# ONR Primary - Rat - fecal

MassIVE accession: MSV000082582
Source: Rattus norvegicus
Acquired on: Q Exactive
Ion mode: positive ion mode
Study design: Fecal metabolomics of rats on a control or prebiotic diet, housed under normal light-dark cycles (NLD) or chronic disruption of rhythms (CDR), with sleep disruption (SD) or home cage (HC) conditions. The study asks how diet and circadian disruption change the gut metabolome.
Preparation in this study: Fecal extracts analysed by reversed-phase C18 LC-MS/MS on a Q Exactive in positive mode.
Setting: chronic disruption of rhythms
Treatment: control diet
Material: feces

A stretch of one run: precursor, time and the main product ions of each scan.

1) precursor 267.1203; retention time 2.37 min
mz,intensity
58.080,51
58.900,50
63.044,59
84.081,71
137.108,72
192.912,62
267.120,999

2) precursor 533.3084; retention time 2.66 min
mz,intensity
68.073,53
86.097,123
126.033,57
211.111,68
284.096,66
300.928,58
317.042,66
533.310,999

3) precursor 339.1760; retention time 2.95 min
mz,intensity
86.097,66
126.091,186
164.071,54
171.117,53
182.080,52
196.097,100
214.108,186
321.174,64
339.178,999

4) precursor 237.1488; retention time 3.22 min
mz,intensity
55.055,71
79.054,71
81.070,130
91.054,79
93.070,90
95.086,945
97.102,76
105.070,268
107.086,135
109.101,568
119.085,136
121.102,364
123.117,107
131.086,101
133.102,74
135.080,138
135.117,77
137.133,149
159.117,153
163.113,67
173.133,106
177.128,430
181.088,87
191.143,83
201.129,82
212.136,68
219.138,163
237.147,999

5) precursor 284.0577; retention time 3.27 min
mz,intensity
107.049,114
108.053,117
134.068,41
187.005,43
188.080,32
243.031,164
261.042,999
262.046,40
265.113,42

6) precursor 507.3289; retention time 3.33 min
mz,intensity
72.081,55
86.096,125
193.868,53
325.156,55
445.289,76
507.332,999

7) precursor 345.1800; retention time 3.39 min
mz,intensity
70.065,97
81.070,41
81.959,32
91.910,41
95.086,37
110.071,30
119.085,32
121.065,45
148.075,38
149.097,43
177.092,31
178.085,55
190.084,192
202.084,54
281.191,39
327.168,999
328.173,72
333.114,33
345.176,639

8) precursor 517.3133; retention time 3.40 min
mz,intensity
55.967,14
63.057,13
155.900,18
164.853,15
409.278,96
410.282,84
427.288,101
428.293,80
445.298,19
446.308,16
499.314,28
517.319,999

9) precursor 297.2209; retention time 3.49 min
mz,intensity
71.050,82
81.070,184
85.065,750
95.086,143
105.070,187
107.086,150
113.060,182
121.101,147
131.085,223
143.086,133
157.102,258
159.117,146
171.117,282
183.117,169
185.132,84
195.117,218
197.133,135
211.149,141
215.143,291
223.149,378
229.159,139
232.928,299
241.159,171
250.939,207
251.180,419
261.149,160
279.210,372
297.219,999

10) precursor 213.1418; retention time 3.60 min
mz,intensity
88.076,12
129.048,241
131.027,56
145.043,395
147.022,23
149.941,25
157.102,16
171.117,19
179.100,78
195.131,230
196.132,12
197.111,100
213.142,999

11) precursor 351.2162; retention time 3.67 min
mz,intensity
81.070,187
93.070,135
95.086,238
105.070,193
107.086,252
119.086,147
121.101,84
131.086,79
133.101,202
145.102,168
147.117,139
155.086,134
157.101,238
159.117,182
171.118,75
173.133,84
199.149,73
209.133,85
223.149,75
226.054,235
243.138,145
251.180,275
269.190,268
285.222,79
287.202,80
297.185,420
315.196,251
351.220,999

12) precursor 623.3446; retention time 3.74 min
mz,intensity
140.069,267
162.039,45
165.969,46
197.965,59
299.140,85
343.166,117
344.177,67
394.211,87
428.396,56
435.745,59
466.235,999
467.240,392
468.247,77
591.320,87
594.937,53
617.809,47

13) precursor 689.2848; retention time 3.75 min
mz,intensity
124.076,47
180.102,999
301.154,179
303.171,381
343.166,110
344.173,112
399.123,37
468.250,165

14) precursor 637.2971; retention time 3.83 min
mz,intensity
55.898,40
70.065,38
74.065,38
91.911,48
211.060,54
212.066,436
224.066,999
225.070,52
225.215,43
277.166,38
329.124,168
335.100,41
343.139,191
344.146,158
345.155,577
387.128,62
388.139,293
389.145,372
418.784,46
468.223,330
512.213,467
513.221,62
514.227,60
637.295,204

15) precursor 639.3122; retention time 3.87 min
mz,intensity
207.028,33
212.066,748
224.066,949
253.194,34
276.882,35
280.881,35
337.149,48
345.156,999
346.158,66
389.146,560
393.111,36
423.724,38
470.240,201
514.229,432
515.232,43
517.966,34
639.315,126

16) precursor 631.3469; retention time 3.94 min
mz,intensity
202.085,155
327.168,999
328.172,108

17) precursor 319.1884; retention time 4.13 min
mz,intensity
81.070,88
95.050,38
95.086,71
107.086,62
109.101,76
119.085,60
131.086,43
133.101,38
145.101,37
149.096,51
171.118,51
194.119,59
258.131,71
272.209,47
286.127,41
301.150,46
319.189,999

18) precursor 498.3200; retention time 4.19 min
mz,intensity
75.027,999
92.053,222
95.086,41
121.101,35
157.101,30
159.117,34
174.095,33
183.117,42
197.133,45
209.133,151
211.148,41
225.166,30
227.143,95
317.226,142
335.237,256
353.249,81
378.280,31
391.265,82
409.276,167
426.283,236
427.285,153
444.294,195
445.299,37
455.278,143
457.258,31

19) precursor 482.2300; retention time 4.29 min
mz,intensity
106.065,138
148.076,104
166.086,102
180.102,154
285.160,179
313.155,999
314.157,99

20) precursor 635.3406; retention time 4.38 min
mz,intensity
148.073,175
202.084,495
204.063,168
206.079,216
327.168,49
329.148,33
330.149,90
331.163,999
332.166,58
393.901,32

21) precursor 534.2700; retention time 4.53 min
mz,intensity
66.054,31
91.910,67
99.047,44
172.861,47
362.234,60
393.214,48
411.223,286
429.232,421
447.242,999
448.242,50
465.253,883
466.258,61
483.261,68
493.247,243
511.258,621

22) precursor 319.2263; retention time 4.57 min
mz,intensity
69.070,74
81.070,189
91.054,63
93.070,93
95.086,240
105.070,70
107.086,101
109.101,312
119.086,63
121.102,66
123.117,223
131.086,84
133.101,166
135.117,61
145.101,73
147.118,91
149.096,74
151.113,70
159.117,177
193.123,83
217.158,82
223.148,61
255.211,500
263.164,89
273.189,93
273.221,687
301.215,294
319.224,999

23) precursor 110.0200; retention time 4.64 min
mz,intensity
67.055,77
77.999,104
87.004,999
88.004,42
96.009,99

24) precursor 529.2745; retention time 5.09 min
mz,intensity
63.922,67
236.743,81
321.284,94
345.242,111
355.186,592
406.902,82
409.184,113
411.199,796
429.210,999
447.219,507
485.351,91
511.339,165

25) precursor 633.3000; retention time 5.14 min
mz,intensity
222.044,82
224.060,198
240.054,107
329.121,491
331.138,173
341.127,246
343.140,119
347.128,999
348.133,103
349.144,549
350.150,36
359.128,95
365.138,208
367.156,145
437.266,187
454.204,87
508.213,140
510.231,31
633.299,149

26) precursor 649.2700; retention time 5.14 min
mz,intensity
180.102,999
299.138,277
303.077,73
315.079,211
345.090,386
347.107,259
355.106,103
357.092,292
359.106,120
363.100,789
365.115,789
399.100,894
400.102,87
415.282,85
470.175,100
524.185,118
649.265,109

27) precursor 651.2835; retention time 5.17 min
mz,intensity
87.888,31
180.101,347
325.839,38
333.126,44
347.104,258
359.106,173
365.116,999
365.159,54
366.117,47
400.104,43
472.191,136
526.196,59

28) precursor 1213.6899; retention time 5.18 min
mz,intensity
146.058,45
148.073,170
202.084,999
203.088,71
313.152,603
314.155,95
315.168,706
316.171,65
325.152,203
327.168,108
617.331,124
619.348,42

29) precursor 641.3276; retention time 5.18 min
mz,intensity
212.066,357
224.066,999
225.069,82
315.168,168
335.136,54
336.138,36
337.150,562
338.154,61
349.150,94

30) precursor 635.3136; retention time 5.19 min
mz,intensity
180.103,48
224.060,245
331.135,204
343.140,114
347.129,42
348.131,32
349.144,999
350.148,117
367.155,292
456.215,32
510.228,117

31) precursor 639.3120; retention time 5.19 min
mz,intensity
210.050,39
211.059,42
212.066,233
224.066,999
225.069,39
313.152,102
315.167,94
335.134,610
336.138,71
337.149,226
347.134,225

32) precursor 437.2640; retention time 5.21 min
mz,intensity
71.050,16
81.070,16
95.085,28
107.085,18
107.967,26
109.101,31
138.008,15
148.062,16
149.097,22
437.264,999

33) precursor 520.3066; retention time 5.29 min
mz,intensity
216.157,49
290.732,58
398.050,52
501.357,65
520.307,999

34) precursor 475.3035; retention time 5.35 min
mz,intensity
57.070,64
82.945,140
91.911,80
103.969,65
121.102,82
213.971,66
475.298,999

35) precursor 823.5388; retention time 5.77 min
mz,intensity
395.225,41
413.237,383
414.242,53
431.247,712
432.251,96
449.258,999
450.260,121
467.272,131
468.276,31
741.869,31

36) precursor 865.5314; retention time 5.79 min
mz,intensity
80.948,999
82.945,154
88.076,32
437.265,167
473.240,395
473.322,73
474.247,55
656.804,41
809.814,38

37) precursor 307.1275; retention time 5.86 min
mz,intensity
59.034,20
69.070,23
90.977,33
159.040,659
262.214,23
285.948,24
307.128,999

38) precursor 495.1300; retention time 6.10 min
mz,intensity
104.107,79
184.073,949
273.853,50
359.159,999
360.163,106
423.327,74

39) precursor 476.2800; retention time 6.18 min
mz,intensity
57.070,66
112.887,56
120.966,89
154.988,61
195.003,150
313.274,302
415.222,292
433.233,999
434.238,134
476.274,73

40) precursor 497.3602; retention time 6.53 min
mz,intensity
91.914,55
184.075,54
345.240,109
457.198,55
466.894,56
497.363,999

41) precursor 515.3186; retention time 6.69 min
mz,intensity
80.948,372
91.910,73
91.915,65
252.029,65
268.963,63
293.777,64
416.774,90
515.319,999

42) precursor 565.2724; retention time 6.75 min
mz,intensity
64.978,182
91.912,49
158.964,644
429.298,999
430.301,132

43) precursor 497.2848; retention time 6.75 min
mz,intensity
90.977,999
345.241,93
415.254,131
429.298,963
430.302,98
433.265,284
434.267,32
451.275,209
497.292,31

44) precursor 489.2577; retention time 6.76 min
mz,intensity
58.953,34
80.948,342
82.945,855
90.977,298
120.872,41
129.034,37
391.438,47
421.269,999
422.276,90
489.255,216

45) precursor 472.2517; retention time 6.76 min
mz,intensity
75.027,30
95.085,47
98.984,40
105.069,35
121.101,33
141.074,37
282.737,34
332.304,38
429.298,120
430.301,999
431.224,72
431.307,308
449.235,125

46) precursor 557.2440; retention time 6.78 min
mz,intensity
58.976,51
62.919,59
73.020,69
90.977,492
202.851,54
421.269,999
422.272,70
425.086,70
489.258,303
534.898,59

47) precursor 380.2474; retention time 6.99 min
mz,intensity
70.065,58
83.086,33
85.917,32
90.070,36
165.074,32
321.210,649
339.182,74
339.221,999
340.223,59
357.233,503

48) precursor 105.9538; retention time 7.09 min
mz,intensity
64.928,999

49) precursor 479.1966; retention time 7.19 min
mz,intensity
343.222,570
437.303,999
438.307,499

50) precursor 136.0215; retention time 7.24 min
mz,intensity
67.055,23
79.055,29
85.051,22
93.070,27
95.086,24
107.086,30
111.969,28
136.022,999

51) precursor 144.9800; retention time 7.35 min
mz,intensity
62.930,204
103.956,133
121.966,999
144.982,56
